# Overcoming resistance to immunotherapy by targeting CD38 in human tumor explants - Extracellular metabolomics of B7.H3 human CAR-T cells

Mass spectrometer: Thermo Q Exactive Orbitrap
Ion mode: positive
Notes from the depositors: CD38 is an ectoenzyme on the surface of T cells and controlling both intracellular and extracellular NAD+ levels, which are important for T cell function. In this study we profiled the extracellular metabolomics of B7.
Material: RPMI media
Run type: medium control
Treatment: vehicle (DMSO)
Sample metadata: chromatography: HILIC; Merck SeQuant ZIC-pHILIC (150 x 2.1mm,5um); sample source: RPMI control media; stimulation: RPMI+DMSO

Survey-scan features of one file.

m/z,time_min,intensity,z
207.088,0.36,4.4e5,-
198.124,0.36,4.4e5,-
182.129,0.36,4.3e5,-
172.072,0.36,4.2e5,-
248.115,0.36,4.1e5,-
194.093,0.36,4.0e5,-
127.062,0.36,4.0e5,-
246.135,0.36,4.0e5,-
229.120,0.36,3.9e5,-
245.115,0.36,3.9e5,-
159.077,0.36,3.9e5,-
168.088,0.36,3.9e5,-
198.088,0.36,3.8e5,-
219.124,0.36,3.8e5,-
204.088,0.36,3.7e5,-
137.082,0.54,1.8e6,-
101.071,0.62,1.4e6,-
85.076,0.73,1.1e6,-
137.082,0.81,3.4e6,1
140.082,0.81,3.4e6,-
151.098,0.81,2.4e6,-
110.071,0.81,2.0e6,1
154.098,0.81,2.0e6,-
179.093,0.81,1.7e6,-
136.087,0.81,1.6e6,-
163.098,0.81,1.5e6,-
167.093,0.81,1.5e6,-
155.093,0.81,1.5e6,-
170.093,0.81,1.4e6,-
193.109,0.81,1.4e6,-
149.082,0.81,1.3e6,-
169.109,0.81,1.2e6,-
181.109,0.81,1.2e6,-
123.067,0.81,1.2e6,-
165.077,0.81,1.1e6,-
139.098,0.81,1.1e6,-
194.104,0.81,1.1e6,-
126.103,0.81,1.1e6,-
117.066,0.81,1.0e6,-
168.113,0.81,9.8e5,-
